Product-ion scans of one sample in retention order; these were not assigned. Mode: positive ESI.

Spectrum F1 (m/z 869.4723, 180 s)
mz,intensity
86.096,9
173.096,10
186.073,9
189.924,9
213.122,9
244.160,10
253.245,9
278.079,9
301.105,9
325.188,10
341.179,17
358.203,12
373.134,9
391.144,10
456.415,9
497.257,9
564.285,10
569.347,12
582.284,10
618.741,9
627.316,9
869.475,100

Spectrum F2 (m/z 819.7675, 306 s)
mz,intensity
161.133,5
179.132,5
266.946,5
332.786,6
337.255,15
338.248,9
355.264,73
356.268,22
357.273,8
372.658,5
373.273,100
374.277,42
375.281,10
391.284,23
392.288,6
392.336,5
393.297,6
409.296,8
410.294,6
469.653,5
611.366,5
817.579,7

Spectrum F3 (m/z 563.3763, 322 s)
mz,intensity
111.083,14
148.001,14
176.075,15
176.093,13
217.137,13
264.160,14
281.211,14
300.160,12
329.184,13
368.662,14
386.945,14
388.162,14
410.258,15
431.278,25
432.272,13
442.140,14
459.222,13
465.243,16
489.318,13
547.296,13
558.673,14
563.376,100

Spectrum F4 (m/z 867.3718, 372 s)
mz,intensity
111.053,4
231.169,5
240.136,4
243.130,4
271.135,4
314.831,4
328.907,5
343.146,4
366.026,5
389.279,4
431.211,6
437.191,9
438.202,6
453.168,100
454.169,39
455.169,10
468.300,9
469.373,6
490.281,4
671.770,4
716.288,4
740.943,4

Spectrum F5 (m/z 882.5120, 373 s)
mz,intensity
104.107,28
126.076,9
184.072,22
229.177,9
245.115,9
299.049,9
306.186,9
418.399,9
431.209,8
437.191,25
438.211,20
439.202,10
450.292,13
468.309,100
469.310,39
470.248,9
472.207,9
484.261,8
490.288,36
491.288,9
544.305,9
635.291,9

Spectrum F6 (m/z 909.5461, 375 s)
mz,intensity
86.094,6
104.116,9
185.130,7
225.103,6
294.259,6
365.227,6
383.892,8
411.253,6
437.134,7
437.191,100
437.375,8
438.198,37
439.203,5
442.156,5
468.307,7
490.294,13
491.296,6
492.293,7
494.336,6
564.278,7
594.245,5
620.958,7

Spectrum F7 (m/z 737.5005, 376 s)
mz,intensity
74.070,15
164.925,13
169.154,13
176.136,14
185.075,16
186.081,16
203.015,14
213.163,13
234.185,13
249.121,15
251.161,17
262.086,13
265.172,13
334.217,14
387.019,19
396.260,15
415.214,13
437.193,18
442.228,14
491.815,14
572.202,13
737.501,100

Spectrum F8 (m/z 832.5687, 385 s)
mz,intensity
130.067,8
232.139,8
275.229,8
299.257,54
300.263,10
356.358,8
357.287,11
418.485,8
422.267,27
436.266,8
437.193,90
437.255,9
438.194,13
438.252,10
439.198,8
439.250,9
439.706,8
440.276,100
440.325,10
441.279,26
478.248,8
593.364,8

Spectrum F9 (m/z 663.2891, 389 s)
mz,intensity
81.068,12
119.089,11
131.087,11
134.104,11
135.098,11
155.010,29
156.014,10
161.139,10
173.020,10
216.966,10
229.047,18
250.069,10
263.233,10
277.238,11
290.996,12
337.211,10
337.274,100
338.273,31
339.284,17
391.026,10
433.298,10
473.275,10

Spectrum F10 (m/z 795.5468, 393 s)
mz,intensity
147.040,13
159.091,15
184.081,28
230.108,20
244.092,14
267.102,14
291.215,12
337.239,14
364.161,14
486.403,14
488.273,12
488.374,16
491.903,12
492.759,16
493.341,12
514.807,15
610.273,12
612.227,12
641.505,15
652.518,13
654.535,12
795.547,100

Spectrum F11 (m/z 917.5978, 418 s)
mz,intensity
104.106,11
263.737,8
308.294,8
339.290,35
340.290,8
419.256,10
438.297,37
438.345,7
439.294,17
461.354,7
462.299,27
463.292,8
480.309,100
481.310,25
481.340,34
482.263,9
482.360,83
483.264,11
483.361,27
486.319,8
496.340,10
544.336,14

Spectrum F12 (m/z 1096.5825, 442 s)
mz,intensity
184.074,11
217.110,8
260.056,10
341.307,10
483.237,9
486.276,9
487.258,10
508.929,9
524.373,19
524.468,9
526.311,17
527.350,10
548.292,17
552.339,8
567.376,8
570.277,100
571.281,43
619.186,9
639.190,10
650.356,8
992.333,9
1094.685,9

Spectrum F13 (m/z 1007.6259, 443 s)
mz,intensity
184.072,10
216.088,4
256.806,5
341.303,31
342.313,6
406.654,4
421.271,6
464.314,23
464.403,4
465.310,9
468.219,4
482.324,100
482.394,4
483.330,28
484.329,11
506.380,4
524.365,7
525.375,5
526.310,20
527.304,5
548.294,4
941.526,4

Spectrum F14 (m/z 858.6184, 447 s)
mz,intensity
104.105,28
146.020,26
157.144,20
184.075,21
341.314,41
342.308,41
343.307,19
449.378,24
464.313,34
465.176,18
466.230,18
466.316,18
482.322,95
483.327,35
488.342,20
524.365,28
525.365,18
539.262,19
546.347,100
547.348,36
562.326,21
835.107,20

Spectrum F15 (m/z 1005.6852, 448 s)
mz,intensity
104.108,4
184.074,5
524.371,100
525.374,28
526.366,8
528.389,3
546.354,12

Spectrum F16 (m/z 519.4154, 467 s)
mz,intensity
108.991,10
109.100,15
121.098,16
125.005,11
133.099,16
135.114,22
161.130,14
163.147,17
175.146,11
184.073,31
203.182,12
207.174,11
221.187,19
240.167,12
242.282,15
243.208,16
257.237,12
423.355,32
424.368,13
441.376,17
479.305,13
481.364,100

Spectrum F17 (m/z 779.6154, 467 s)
mz,intensity
109.066,6
184.073,8
246.084,6
250.938,6
252.720,6
267.118,6
299.259,5
321.237,100
322.238,17
323.153,6
323.253,15
323.291,7
323.750,6
324.254,7
325.179,6
394.244,6
480.359,6
481.363,10
485.343,6
557.284,6
647.409,6
777.536,15

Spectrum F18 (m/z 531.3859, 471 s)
mz,intensity
112.998,17
115.038,11
118.968,14
143.015,28
152.055,12
156.962,13
161.025,19
172.055,14
176.992,21
195.004,12
255.757,16
263.789,18
296.963,12
299.158,21
327.287,12
329.203,11
330.210,12
362.767,11
427.036,12
450.169,16
475.323,11
531.386,100

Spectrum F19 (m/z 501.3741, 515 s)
mz,intensity
97.065,8
105.068,7
121.104,6
123.114,6
130.998,6
152.988,8
169.025,7
176.991,6
219.174,9
219.934,7
222.115,7
325.244,6
338.658,6
351.225,7
354.290,7
355.264,6
441.380,7
459.371,6
463.317,6
481.387,6
499.332,14
501.375,100

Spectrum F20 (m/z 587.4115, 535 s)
mz,intensity
107.064,11
114.069,8
139.005,8
142.935,7
186.092,11
198.994,7
199.120,8
202.200,8
206.906,8
303.137,9
315.096,7
321.255,7
331.175,8
331.233,7
339.292,9
356.997,10
395.342,8
416.223,9
457.294,7
489.165,8
495.109,7
587.413,100

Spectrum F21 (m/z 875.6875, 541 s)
mz,intensity
184.069,9
247.811,6
263.275,6
281.187,6
308.273,6
331.250,7
371.227,6
423.376,14
438.385,6
449.335,100
449.432,6
450.342,30
451.348,11
452.355,6
459.494,6
467.350,89
467.441,6
468.164,6
468.353,32
469.355,9
689.730,6
695.055,6

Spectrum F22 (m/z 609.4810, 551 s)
mz,intensity
104.051,13
104.105,21
109.103,14
111.089,17
111.118,13
148.066,14
155.007,14
184.070,51
185.076,18
268.979,13
316.283,17
327.224,100
328.230,24
338.204,13
349.344,20
423.384,33
423.449,15
424.390,16
439.304,14
461.316,14
606.448,19
607.448,17

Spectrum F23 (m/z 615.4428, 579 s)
mz,intensity
92.031,13
115.084,12
152.148,11
154.066,13
177.059,12
243.211,14
243.996,12
334.286,11
345.308,13
347.179,13
350.264,15
358.983,11
377.123,11
377.227,14
387.426,13
397.392,14
457.549,11
509.732,11
540.352,11
573.396,11
612.377,11
615.443,100

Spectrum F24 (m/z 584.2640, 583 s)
mz,intensity
139.113,3
193.198,3
199.084,4
217.006,3
227.115,4
253.100,6
264.322,3
269.116,5
271.150,5
284.117,4
286.132,24
287.134,9
299.138,100
299.183,5
300.142,33
301.153,4
301.192,4
332.251,4
462.200,4
555.269,4
569.222,4
584.257,5

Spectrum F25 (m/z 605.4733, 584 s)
mz,intensity
135.033,13
173.018,12
212.111,13
243.291,14
245.227,14
302.213,12
307.223,32
308.226,11
309.129,22
321.241,42
323.286,12
366.243,13
367.134,15
367.267,12
367.366,12
421.222,12
461.314,13
516.396,12
531.484,14
603.225,12
603.401,18
605.479,100

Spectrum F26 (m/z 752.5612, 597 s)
mz,intensity
87.047,13
115.072,18
121.100,13
146.990,16
157.099,19
200.126,17
203.183,16
264.268,17
265.280,13
287.231,13
307.303,25
328.267,13
361.275,100
362.274,23
385.272,15
389.307,17
389.374,14
390.308,17
392.296,31
607.384,17
608.399,14
686.475,13

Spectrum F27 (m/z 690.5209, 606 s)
mz,intensity
87.043,7
176.062,8
183.027,8
184.070,10
190.934,7
203.134,7
204.130,8
208.889,7
267.108,9
302.950,10
337.248,7
383.231,9
515.304,9
551.502,9
579.271,7
645.747,8
671.920,9
686.436,41
687.443,100
688.444,18
688.545,10
690.515,11

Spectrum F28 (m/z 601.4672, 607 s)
mz,intensity
125.099,12
144.085,10
165.928,10
176.078,8
183.065,7
184.890,9
250.856,9
282.306,7
293.098,10
302.086,7
342.120,8
358.994,7
371.106,9
397.294,10
465.660,8
482.248,9
537.404,7
579.209,8
584.488,8
597.590,8
598.436,17
601.463,100

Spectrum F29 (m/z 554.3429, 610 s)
mz,intensity
83.085,31
87.045,30
89.059,34
102.868,24
133.082,25
138.100,24
146.029,24
156.083,45
172.074,44
216.060,33
250.259,24
261.916,24
310.257,32
317.095,50
348.247,24
355.274,47
356.283,37
410.329,32
510.345,27
551.630,36
552.634,31
554.342,100

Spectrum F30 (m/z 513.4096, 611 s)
mz,intensity
85.029,10
105.072,8
113.057,9
115.035,9
119.085,9
134.973,7
137.127,9
157.832,9
178.165,9
190.896,8
191.134,8
202.127,9
222.142,7
241.039,9
283.248,8
286.691,8
311.107,8
326.133,7
349.194,10
388.205,8
471.382,8
513.410,100

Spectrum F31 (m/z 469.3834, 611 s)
mz,intensity
98.984,10
109.102,10
124.934,11
130.049,13
131.967,9
135.001,14
165.096,14
191.035,14
201.887,11
209.099,9
219.142,11
240.237,11
273.816,9
311.230,9
319.142,10
341.220,10
343.007,12
352.142,8
383.309,11
397.289,16
404.221,13
469.386,100

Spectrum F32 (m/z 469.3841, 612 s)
mz,intensity
95.086,9
132.100,9
140.962,11
153.052,9
166.109,7
184.887,10
191.041,9
195.807,6
197.019,9
203.111,7
212.925,12
218.927,6
235.007,8
249.105,9
287.115,6
363.346,8
410.367,7
425.361,6
466.320,7
467.307,8
467.442,8
469.386,100

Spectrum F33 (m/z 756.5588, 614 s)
mz,intensity
83.050,6
87.041,5
124.999,6
154.081,6
184.074,61
185.080,7
307.297,10
337.105,5
361.186,8
361.275,7
362.270,10
392.311,6
397.765,6
418.278,6
421.786,6
452.098,6
504.679,6
577.579,6
588.395,7
646.434,8
698.830,6
756.559,100

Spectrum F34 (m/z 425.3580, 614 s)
mz,intensity
79.049,12
119.089,13
127.108,13
173.094,9
179.140,11
199.999,12
214.984,11
223.089,9
235.150,10
255.198,12
262.869,12
271.211,11
307.148,9
324.339,12
325.280,9
349.328,12
359.710,10
380.121,10
383.228,10
407.321,15
423.130,10
425.362,100

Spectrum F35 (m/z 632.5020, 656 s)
mz,intensity
87.098,17
115.960,21
133.003,16
148.032,17
149.023,19
158.960,16
202.127,19
205.119,20
235.140,15
260.207,15
301.146,15
313.024,15
415.361,19
438.993,16
482.517,15
505.695,16
586.372,15
587.393,18
590.379,17
616.478,22
619.472,16
632.505,100

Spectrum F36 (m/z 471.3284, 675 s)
mz,intensity
103.011,13
184.888,18
186.938,12
229.740,13
235.022,14
236.997,12
238.116,12
243.133,12
269.282,10
282.940,11
295.911,12
301.177,15
306.269,9
317.166,11
403.250,10
405.260,14
413.291,10
417.777,12
434.138,14
443.348,15
469.390,11
471.325,100

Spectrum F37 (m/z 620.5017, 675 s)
mz,intensity
65.039,20
116.067,16
140.066,17
161.025,17
221.106,17
226.955,16
264.265,22
269.135,17
301.222,16
321.137,17
339.188,17
340.859,21
349.230,16
376.331,21
479.073,16
488.069,18
569.565,16
604.458,26
605.462,29
617.894,18
618.517,17
620.504,100

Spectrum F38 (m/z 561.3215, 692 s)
mz,intensity
90.975,14
124.087,14
137.155,14
158.963,20
184.889,15
189.111,12
191.005,14
198.917,14
202.122,15
207.034,15
305.136,15
324.996,14
348.013,13
430.369,16
457.266,14
515.322,42
516.333,15
544.717,12
559.376,91
559.517,65
559.615,14
561.328,100

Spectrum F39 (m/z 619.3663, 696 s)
mz,intensity
82.947,13
162.026,14
162.046,14
180.997,14
264.264,14
267.014,13
322.101,14
329.315,15
333.208,14
373.358,13
389.688,13
406.800,13
461.010,17
481.275,16
493.351,15
573.353,22
601.470,16
604.464,21
614.138,15
617.162,16
617.407,15
619.365,100

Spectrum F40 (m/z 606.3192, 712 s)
mz,intensity
82.945,14
148.926,11
157.082,10
157.123,10
158.963,20
162.056,10
189.125,10
216.929,10
217.146,10
218.922,11
231.035,10
239.924,14
242.938,12
257.981,10
273.074,11
305.280,10
341.195,11
531.320,14
560.323,33
589.889,10
603.408,35
606.319,100

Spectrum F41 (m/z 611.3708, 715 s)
mz,intensity
87.046,41
95.084,28
148.023,27
172.077,37
187.148,26
206.908,33
230.066,32
274.924,26
338.962,25
347.090,42
435.347,35
523.890,27
528.514,25
531.205,27
534.352,42
561.855,35
565.394,26
587.341,30
608.322,100
608.418,38
608.730,26
609.319,60

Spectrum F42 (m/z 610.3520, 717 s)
mz,intensity
101.004,14
138.088,15
154.068,68
156.068,13
172.078,68
176.021,17
225.107,16
271.092,52
336.270,79
336.325,13
337.275,16
347.090,48
348.090,17
349.092,15
381.291,21
435.339,57
436.342,26
534.350,24
607.319,34
608.321,22
608.420,16
610.354,100

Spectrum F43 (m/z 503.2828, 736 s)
mz,intensity
90.977,11
137.072,12
140.072,11
176.064,15
195.143,10
196.868,10
214.905,9
228.925,10
264.202,11
284.853,12
333.197,10
399.228,10
406.933,10
457.278,24
458.281,16
459.300,9
464.007,11
489.060,9
501.377,12
501.431,10
501.513,9
503.282,100

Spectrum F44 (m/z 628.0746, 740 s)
mz,intensity
87.044,24
115.084,21
158.962,30
175.137,17
190.906,17
200.119,22
206.142,19
216.138,17
226.947,19
258.158,20
307.816,18
356.902,20
371.231,17
379.039,18
399.177,21
409.275,22
585.342,20
625.299,20
625.380,25
625.510,20
626.454,100
628.079,17

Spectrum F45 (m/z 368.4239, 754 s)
mz,intensity
114.967,9
146.070,6
162.993,7
169.899,9
183.187,6
184.171,8
184.889,7
216.089,7
231.116,6
245.220,6
253.058,7
263.046,9
265.249,6
280.041,7
285.258,7
324.324,38
325.332,14
326.330,6
353.855,6
361.389,7
366.362,9
368.422,100

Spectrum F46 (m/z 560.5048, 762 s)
mz,intensity
65.036,14
116.905,19
184.073,17
186.028,19
190.902,14
200.003,14
226.957,25
230.988,14
278.911,20
306.885,14
373.233,15
376.921,16
386.170,14
389.195,16
396.322,15
437.216,14
515.317,16
518.969,14
536.863,16
543.507,15
557.433,15
560.509,100

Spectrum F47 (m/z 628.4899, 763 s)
mz,intensity
90.978,7
98.916,10
158.026,11
226.951,15
232.137,9
237.027,7
341.200,8
354.899,8
370.044,8
373.966,9
386.259,9
423.178,8
501.333,10
558.992,10
560.502,100
561.509,25
562.501,12
562.565,8
563.433,8
625.330,10
625.569,45
626.575,11

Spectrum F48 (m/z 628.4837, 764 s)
mz,intensity
135.006,13
177.108,11
184.887,16
226.954,12
288.143,10
337.225,13
346.876,11
369.915,10
370.952,12
402.899,10
418.501,11
431.273,13
461.363,11
483.155,12
499.071,10
512.986,12
559.054,12
560.498,100
560.572,11
561.505,24
562.507,16
625.529,11

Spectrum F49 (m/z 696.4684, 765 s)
mz,intensity
141.075,14
200.121,15
203.119,13
226.952,13
336.118,16
349.173,16
358.152,12
382.844,13
394.242,17
395.095,13
400.833,15
465.005,15
492.972,12
520.635,16
559.174,14
560.497,100
561.503,30
562.500,17
610.975,14
687.839,16
692.467,13
692.549,22

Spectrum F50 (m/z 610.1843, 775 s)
mz,intensity
147.065,8
149.043,26
167.057,19
207.026,8
221.086,12
222.087,11
223.082,8
239.094,50
281.050,18
285.009,61
286.010,24
287.005,10
299.061,44
300.061,14
344.972,11
355.069,100
356.070,56
357.067,24
371.104,12
415.037,23
418.994,17
419.991,11

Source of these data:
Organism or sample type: Mus musculus
Mass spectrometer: maXis
Method: extraction methanol-water (1:1); C18 positive ESI
Health: healthy
Sex: female
Extract: methanol-water (1:1)
Genotype: specific pathogen free
Project: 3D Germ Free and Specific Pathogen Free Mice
